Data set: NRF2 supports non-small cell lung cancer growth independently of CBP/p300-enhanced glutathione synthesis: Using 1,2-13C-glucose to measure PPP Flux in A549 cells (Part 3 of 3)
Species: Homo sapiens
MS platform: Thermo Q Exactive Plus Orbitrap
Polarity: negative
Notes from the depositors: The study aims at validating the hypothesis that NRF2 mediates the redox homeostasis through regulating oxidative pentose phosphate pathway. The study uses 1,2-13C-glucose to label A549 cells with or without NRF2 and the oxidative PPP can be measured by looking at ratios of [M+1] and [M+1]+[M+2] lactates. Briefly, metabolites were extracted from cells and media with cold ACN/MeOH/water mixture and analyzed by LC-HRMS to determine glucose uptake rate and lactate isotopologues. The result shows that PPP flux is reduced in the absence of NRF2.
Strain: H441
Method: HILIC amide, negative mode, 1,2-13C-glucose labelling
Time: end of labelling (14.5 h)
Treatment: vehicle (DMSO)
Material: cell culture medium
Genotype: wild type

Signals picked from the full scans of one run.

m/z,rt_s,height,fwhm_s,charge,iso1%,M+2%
61.020,168,1.4e5,1,-,-,-
60.031,168,1.4e5,5,-,-,-
140.985,168,5.9e5,8,-,-,-
225.113,169,4.0e5,4,-,-,-
248.843,169,2.5e5,2,-,-,-
165.021,169,1.4e5,8,-,-,-
100.932,169,8.9e5,3,-,-,-
112.984,169,6.3e5,66,-,-,-
134.046,169,4.9e5,5,-,-,-
144.922,169,2.3e5,3,-,-,-
115.002,169,2.2e5,46,-,-,-
135.970,169,6.3e5,3,-,-,-
188.971,169,2.8e5,3,-,-,-
105.018,169,1.4e5,4,-,-,-
116.923,169,8.8e4,3,-,-,-
101.932,169,9.3e4,3,-,-,-
86.023,170,1.1e5,16,-,-,-
95.975,170,9.3e4,3,-,-,-
134.893,170,8.0e5,2,-,-,-
249.100,170,2.7e5,4,-,-,-
116.968,170,1.2e5,5,-,-,-
116.923,171,9.7e4,2,-,-,-
116.887,171,9.5e4,2,-,-,-
129.029,171,1.8e5,10,-,-,-
132.056,172,4.0e5,3,-,-,-
134.063,172,3.5e5,3,-,-,-
130.050,172,1.1e5,3,-,-,-
234.993,172,1.0e5,2,-,-,-
133.060,172,3.4e5,2,-,-,-
248.847,172,2.7e5,12,-,-,-
309.033,172,1.4e5,2,-,-,-
220.045,172,1.0e5,2,-,-,-
116.034,172,1.0e5,4,-,-,-
88.039,172,9.1e4,3,-,-,-
106.040,172,3.6e5,1,-,-,-
116.933,172,2.5e5,6,-,-,-
93.034,172,9.5e4,9,-,-,-
183.138,173,1.2e5,10,-,-,-
146.982,173,8.8e4,4,-,-,-
298.060,173,9.0e4,19,-,-,-
142.040,173,8.7e4,2,-,-,-
134.893,173,7.3e5,5,-,-,-
134.046,173,4.9e5,3,-,-,-
116.923,173,1.1e5,8,-,-,-
201.037,173,2.3e5,10,-,-,-
249.096,173,1.7e5,4,-,-,-
173.953,173,1.2e5,16,-,-,-
116.886,174,1.2e5,5,-,-,-
187.041,174,1.2e5,6,-,-,-
369.097,174,1.0e5,9,-,-,-
189.048,174,1.3e5,8,-,-,-
227.059,174,9.5e4,7,-,-,-
171.946,174,3.2e5,16,-,-,-
243.968,174,9.0e4,5,-,-,-
245.974,174,9.4e4,7,-,-,-
115.075,175,3.1e5,66,-,-,-
249.101,175,2.5e5,4,-,-,-
174.001,175,1.3e5,10,-,-,-
249.020,175,1.2e5,7,-,-,-
171.026,176,3.5e5,14,-,-,-
203.044,176,2.1e5,12,-,-,-
144.029,176,1.3e5,9,-,-,-
90.026,176,1.2e6,10,-,-,-
91.002,176,1.5e5,6,-,-,-
125.899,176,1.4e5,11,-,-,-
116.924,176,9.7e4,3,-,-,-
116.968,176,1.4e5,8,-,-,-
188.949,176,1.0e5,4,-,-,-
169.122,176,9.2e4,11,-,-,-
92.033,176,3.9e5,4,-,-,-
99.007,176,8.6e4,3,-,-,-
134.893,177,6.2e5,2,-,-,-
116.933,177,2.6e5,3,-,-,-
99.007,177,9.2e4,2,-,-,-
173.033,177,1.9e5,14,-,-,-
215.128,177,1.1e5,3,-,-,-
185.011,177,9.7e4,13,-,-,-
128.009,177,8.7e4,9,-,-,-
145.049,178,2.5e5,4,-,-,-
218.103,178,5.9e5,2,-,-,-
262.989,178,2.2e5,14,-,-,-
281.099,178,1.6e5,3,-,-,-
318.028,178,9.9e4,3,-,-,-
106.040,178,4.9e5,1,-,-,-
99.924,178,2.2e5,12,-,-,-
247.013,178,1.9e5,14,-,-,-
249.097,179,2.1e5,3,-,-,-
327.086,179,1.3e5,40,-,-,-
134.893,179,6.6e5,5,-,-,-
289.101,179,5.1e5,2,1,18,-
333.091,179,2.2e5,2,-,-,-
110.035,180,1.7e5,25,-,-,-
307.112,180,3.7e5,3,1,20,-
249.102,181,2.2e5,4,-,-,-
116.969,181,1.3e5,2,-,-,-
264.996,181,1.2e5,13,-,-,-
116.923,181,1.4e5,6,-,-,-
325.311,181,8.3e4,5,-,-,-
115.039,181,5.2e5,38,-,-,-
116.933,182,2.8e5,2,-,-,-
